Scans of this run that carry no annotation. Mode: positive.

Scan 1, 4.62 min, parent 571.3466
-----
* 133.0820,"100"
* 177.1087,"93"
* 89.0552,"31"
* 337.1038,"29"
* 365.1331,"26"
* 221.1340,"18"
* 283.1689,"17"
* 146.0883,"14"
* 569.3326,"13"
* 397.2483,"11"
* 131.0671,"11"
* 239.1432,"10"
* 210.1170,"10"
* 159.1006,"10"
* 261.1049,"9"
* 371.2272,"9"
* 87.0390,"9"
* 277.1481,"9"
-----

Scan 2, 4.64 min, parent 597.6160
-----
* 177.1088,"100"
* 133.0814,"94"
* 221.1377,"42"
* 89.0560,"23"
* 283.1714,"17"
* 327.2015,"15"
* 595.3484,"15"
* 80.0507,"13"
* 144.0712,"13"
* 131.0691,"12"
* 175.0918,"12"
* 155.0931,"12"
* 188.1005,"12"
* 124.0763,"12"
* 178.1127,"11"
* 265.1639,"11"
* 166.0882,"10"
* 232.1266,"10"
-----

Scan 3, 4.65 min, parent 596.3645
-----
* 133.0824,"100"
* 177.1078,"54"
* 365.1323,"44"
* 221.1335,"28"
* 89.0559,"25"
* 366.1339,"24"
* 146.0921,"14"
* 337.1059,"14"
* 437.2404,"14"
* 131.0668,"12"
* 178.1143,"12"
* 281.1333,"12"
* 594.3307,"12"
* 371.2246,"12"
* 283.1721,"11"
* 283.1473,"11"
* 239.1491,"10"
* 155.0959,"9"
-----

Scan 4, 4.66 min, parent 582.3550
-----
* 582.3633,"100"
* 133.0830,"93"
* 579.3458,"76"
* 580.3607,"73"
* 177.1081,"63"
* 144.0733,"61"
* 337.1056,"57"
* 267.1552,"52"
* 380.1797,"48"
* 221.1378,"48"
* 426.2447,"35"
* 465.2762,"33"
* 389.2742,"29"
* 266.1464,"29"
* 407.2876,"26"
* 351.1836,"26"
* 338.1043,"25"
* 124.0754,"24"
-----

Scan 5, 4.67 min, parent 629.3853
-----
* 133.0824,"100"
* 426.2520,"88"
* 629.3868,"64"
* 177.1093,"52"
* 426.7526,"37"
* 89.0548,"24"
* 283.1735,"21"
* 221.1373,"19"
* 407.2746,"14"
* 353.2449,"14"
* 175.0903,"13"
* 371.2583,"13"
* 389.2680,"12"
* 417.2451,"12"
* 417.7495,"11"
* 313.1587,"11"
* 210.1133,"10"
* 146.0912,"10"
-----

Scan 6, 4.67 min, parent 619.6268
-----
* 133.0820,"100"
* 177.1107,"52"
* 389.2662,"47"
* 371.2576,"41"
* 353.2430,"40"
* 221.1364,"33"
* 407.2780,"26"
* 418.2581,"25"
* 283.1762,"17"
* 354.2457,"17"
* 87.0396,"16"
* 325.2495,"16"
* 265.1617,"15"
* 409.2560,"15"
* 337.1010,"15"
* 418.7620,"13"
* 175.0916,"12"
* 155.0952,"12"
-----

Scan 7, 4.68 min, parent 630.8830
-----
* 133.0811,"100"
* 426.2508,"86"
* 426.7509,"64"
* 177.1092,"55"
* 353.2464,"32"
* 417.2432,"25"
* 427.2530,"23"
* 389.2655,"23"
* 89.0543,"22"
* 371.2538,"17"
* 221.1353,"16"
* 283.1745,"16"
* 425.2530,"15"
* 124.0745,"13"
* 407.2774,"12"
* 354.2443,"12"
* 265.1601,"12"
* 429.2615,"11"
-----

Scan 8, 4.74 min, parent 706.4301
-----
* 365.1339,"100"
* 133.0817,"71"
* 177.1082,"62"
* 366.1364,"21"
* 89.0567,"16"
* 221.1362,"15"
* 283.1698,"14"
* 188.0993,"13"
* 131.0652,"12"
* 146.0895,"11"
* 124.0797,"10"
* 175.0910,"9"
* 265.1611,"8"
* 243.1486,"8"
* 166.0830,"8"
* 276.1508,"7"
* 87.0384,"7"
* 239.1460,"6"
-----

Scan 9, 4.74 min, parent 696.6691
-----
* 177.1095,"100"
* 133.0817,"90"
* 221.1326,"41"
* 283.1710,"29"
* 188.1008,"19"
* 327.2027,"17"
* 124.0744,"17"
* 365.1324,"14"
* 481.2606,"14"
* 694.3799,"13"
* 134.0828,"13"
* 199.1237,"12"
* 232.1230,"12"
* 155.0990,"12"
* 635.3875,"12"
* 146.0895,"11"
* 309.1816,"10"
* 395.2203,"9"
-----

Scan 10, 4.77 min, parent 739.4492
-----
* 177.1097,"100"
* 133.0820,"97"
* 221.1350,"54"
* 337.1018,"53"
* 188.1009,"20"
* 283.1704,"20"
* 166.0909,"18"
* 155.0949,"17"
* 309.1839,"17"
* 353.2138,"17"
* 89.0561,"16"
* 210.1123,"16"
* 254.1344,"15"
* 168.1026,"14"
* 243.1499,"13"
* 287.1421,"13"
* 529.3424,"13"
* 149.0547,"12"
-----

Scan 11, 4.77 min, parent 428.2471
-----
* 428.2453,"100"
* 149.0908,"43"
* 105.0310,"31"
* 426.3029,"28"
* 247.0737,"22"
* 227.0623,"21"
* 180.0978,"21"
* 183.0988,"20"
* 215.0852,"20"
* 161.1270,"19"
* 215.0207,"19"
* 223.0981,"18"
* 177.0635,"18"
* 259.0882,"18"
* 203.0672,"17"
* 159.0758,"17"
* 181.0891,"17"
* 255.1134,"16"
-----

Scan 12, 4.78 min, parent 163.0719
-----
* 105.0288,"100"
* 77.0326,"26"
* 106.0320,"17"
* 93.0620,"8"
* 78.0338,"6"
-----

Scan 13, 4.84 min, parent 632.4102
-----
* 355.2607,"100"
* 373.2717,"50"
* 133.0812,"23"
* 356.2645,"17"
* 177.1090,"12"
* 374.2769,"8"
* 465.2529,"8"
* 89.0551,"8"
* 427.2634,"7"
* 337.2485,"6"
* 419.2600,"6"
* 614.4048,"6"
* 221.1379,"5"
* 283.1719,"5"
* 463.2421,"5"
* 632.4104,"5"
* 419.7552,"5"
* 254.1409,"5"
-----

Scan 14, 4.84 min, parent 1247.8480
-----
* 839.5611,"100"
* 431.2737,"74"
* 840.5633,"56"
* 429.2571,"22"
* 449.2868,"22"
* 632.9125,"18"
* 841.5638,"16"
* 432.2729,"14"
* 632.4182,"9"
* 837.5521,"9"
* 818.5838,"8"
* 450.2863,"7"
* 633.4178,"7"
* 373.2715,"6"
* 430.2642,"5"
* 838.5388,"5"
* 631.9072,"4"
* 855.5189,"4"
-----

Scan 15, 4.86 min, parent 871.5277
-----
* 133.0821,"100"
* 177.1081,"83"
* 221.1345,"23"
* 210.1107,"19"
* 199.1191,"17"
* 113.0540,"16"
* 327.1980,"15"
* 283.1707,"13"
* 188.0968,"12"
* 161.1153,"11"
* 353.2110,"11"
* 617.3830,"9"
* 117.0872,"9"
* 237.1313,"9"
* 265.1613,"9"
* 276.1529,"9"
* 209.0777,"8"
* 371.2256,"8"
-----

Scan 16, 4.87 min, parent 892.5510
-----
* 133.0817,"100"
* 177.1067,"76"
* 221.1343,"37"
* 243.1477,"20"
* 232.1243,"18"
* 117.0875,"14"
* 89.0539,"14"
* 124.0767,"14"
* 168.1031,"13"
* 199.1229,"12"
* 265.1605,"12"
* 283.1723,"11"
* 175.0932,"10"
* 87.0384,"10"
* 188.0997,"9"
* 441.2604,"9"
* 327.1986,"9"
* 223.1470,"9"
-----

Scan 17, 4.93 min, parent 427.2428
-----
* 427.2412,"100"
* 199.1423,"6"
* 211.0768,"6"
* 247.0774,"6"
* 159.1166,"6"
* 211.0604,"6"
* 95.0821,"6"
* 157.0991,"6"
* 351.1819,"5"
* 355.2558,"5"
* 119.0850,"5"
* 247.1034,"5"
* 225.1547,"5"
* 251.0894,"5"
* 333.1666,"5"
* 425.1971,"4"
* 221.0457,"4"
* 193.0675,"4"
-----

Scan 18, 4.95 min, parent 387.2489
-----
* 201.0432,"100"
* 166.0748,"51"
* 165.0654,"17"
* 202.0458,"12"
* 183.0783,"5"
* 211.1462,"3"
* 247.0829,"3"
* 167.0755,"3"
* 259.1197,"3"
* 199.0299,"2"
* 209.1290,"2"
* 203.0365,"2"
* 197.1288,"2"
* 201.1595,"2"
* 193.0792,"2"
* 147.1129,"2"
* 248.0884,"2"
* 351.1861,"2"
-----

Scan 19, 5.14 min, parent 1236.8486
-----
* 424.3034,"100"
* 830.5756,"43"
* 407.2766,"43"
* 813.5494,"37"
* 425.3064,"23"
* 814.5542,"21"
* 831.5803,"20"
* 835.5314,"16"
* 389.2654,"11"
* 408.2791,"10"
* 429.2612,"8"
* 629.3857,"7"
* 832.5778,"6"
* 426.3105,"5"
* 353.2456,"5"
* 815.5585,"5"
* 422.2877,"5"
* 390.2701,"4"
-----

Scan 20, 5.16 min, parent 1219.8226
-----
* 407.2772,"100"
* 408.2809,"26"
* 813.5508,"20"
* 389.2670,"15"
* 814.5518,"9"
* 353.2451,"6"
* 390.2721,"5"
* 409.2837,"4"
* 371.2584,"3"
* 815.5587,"3"
* 811.5349,"1"
* 391.2744,"1"
* 354.2537,"1"
-----

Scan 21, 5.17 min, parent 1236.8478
-----
* 424.3038,"100"
* 407.2781,"88"
* 835.5328,"59"
* 830.5753,"44"
* 429.2589,"40"
* 422.2885,"35"
* 408.2806,"26"
* 833.5129,"24"
* 629.3881,"23"
* 425.3068,"23"
* 813.5498,"21"
* 831.5758,"20"
* 629.8914,"20"
* 814.5572,"17"
* 834.5132,"14"
* 836.5354,"11"
* 628.3821,"11"
* 628.8849,"11"
-----

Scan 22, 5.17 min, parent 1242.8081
-----
* 835.5300,"100"
* 429.2581,"68"
* 836.5362,"52"
* 833.5171,"24"
* 834.5190,"21"
* 837.5347,"20"
* 427.2441,"16"
* 430.2604,"14"
* 408.2849,"8"
* 428.2430,"8"
* 629.3842,"7"
* 407.2749,"6"
* 425.3080,"6"
* 424.2942,"5"
* 447.2683,"5"
* 838.5358,"5"
* 629.9044,"4"
* 631.8769,"4"
-----

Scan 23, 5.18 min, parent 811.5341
-----
* 353.2449,"100"
* 389.2659,"99"
* 369.2404,"79"
* 407.2776,"69"
* 387.2511,"67"
* 371.2552,"65"
* 405.2617,"34"
* 354.2498,"24"
* 388.2537,"24"
* 390.2696,"23"
* 351.2300,"19"
* 370.2442,"19"
* 372.2581,"16"
* 408.2808,"15"
* 335.2339,"14"
* 406.2667,"11"
* 243.1361,"10"
* 307.2419,"7"
-----

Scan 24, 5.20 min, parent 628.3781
-----
* 133.0814,"100"
* 442.2430,"90"
* 434.2445,"83"
* 177.1087,"82"
* 628.3827,"70"
* 433.2378,"69"
* 424.2332,"67"
* 442.7477,"61"
* 425.2438,"51"
* 424.7387,"48"
* 626.3699,"41"
* 89.0549,"37"
* 146.0881,"36"
* 433.7410,"32"
* 443.2486,"29"
* 425.7457,"28"
* 221.1349,"27"
* 337.1054,"27"
-----

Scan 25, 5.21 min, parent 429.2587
-----
* 427.2420,"100"
* 429.2567,"63"
* 125.0921,"4"
* 105.0294,"3"
* 316.1965,"3"
* 230.1221,"3"
* 247.0802,"3"
* 269.1906,"3"
* 184.1238,"3"
* 245.1486,"3"
* 227.1499,"3"
* 370.1533,"3"
* 187.1091,"2"
* 140.1062,"2"
* 274.0952,"2"
* 345.1919,"2"
* 169.0661,"2"
* 183.0965,"2"
-----

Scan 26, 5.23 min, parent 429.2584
-----
* 429.2603,"100"
* 427.2441,"66"
* 149.0602,"17"
* 161.1299,"16"
* 271.2003,"13"
* 157.1177,"13"
* 215.0201,"13"
* 285.1021,"11"
* 119.0840,"11"
* 267.0879,"10"
* 177.0456,"10"
* 293.1121,"10"
* 162.1319,"10"
* 150.0571,"9"
* 161.0595,"9"
* 295.1180,"9"
* 233.0814,"9"
* 210.1474,"9"
-----

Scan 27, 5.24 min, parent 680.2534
-----
* 365.1339,"100"
* 337.1011,"49"
* 366.1373,"24"
* 338.1055,"10"
* 133.0831,"5"
* 367.1414,"4"
* 177.1083,"2"
* 339.1095,"2"
* 243.0999,"1"
* 365.2351,"1"
* 221.1387,"1"
-----

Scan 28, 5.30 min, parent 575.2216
-----
* 337.1022,"100"
* 365.1328,"64"
* 261.1077,"59"
* 338.1052,"20"
* 366.1383,"17"
* 262.1084,"11"
* 263.1565,"6"
* 155.1027,"5"
* 518.3306,"5"
* 165.0510,"5"
* 338.2539,"4"
* 136.0699,"4"
* 233.0771,"4"
* 461.2536,"4"
* 213.1680,"3"
* 157.0996,"3"
* 261.1492,"3"
* 370.1870,"3"
-----

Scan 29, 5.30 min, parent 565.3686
-----
* 565.3696,"100"
* 563.3528,"74"
* 337.1016,"28"
* 133.0796,"10"
* 385.1886,"9"
* 177.0841,"9"
* 365.1325,"8"
* 199.1438,"8"
* 184.0669,"8"
* 365.2209,"6"
* 447.2792,"6"
* 291.1511,"6"
* 255.2060,"6"
* 429.2543,"6"
* 465.2843,"6"
* 363.2593,"6"
* 183.1008,"6"
* 373.1367,"6"
-----

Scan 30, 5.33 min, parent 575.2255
-----
* 337.1014,"100"
* 365.1347,"47"
* 261.1060,"44"
* 338.1062,"25"
* 366.1364,"8"
* 338.2638,"4"
* 262.1094,"3"
* 127.1074,"3"
* 259.0832,"2"
* 233.0862,"2"
* 193.1123,"2"
* 573.3195,"2"
* 263.1568,"2"
* 153.0849,"2"
* 227.1739,"2"
* 267.1621,"2"
* 337.1588,"2"
* 140.0792,"2"
-----

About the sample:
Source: Homo sapiens
Mass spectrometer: maXis
Study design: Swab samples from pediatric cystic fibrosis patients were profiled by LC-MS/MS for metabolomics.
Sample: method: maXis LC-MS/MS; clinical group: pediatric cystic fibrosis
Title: Pediatric CF samples
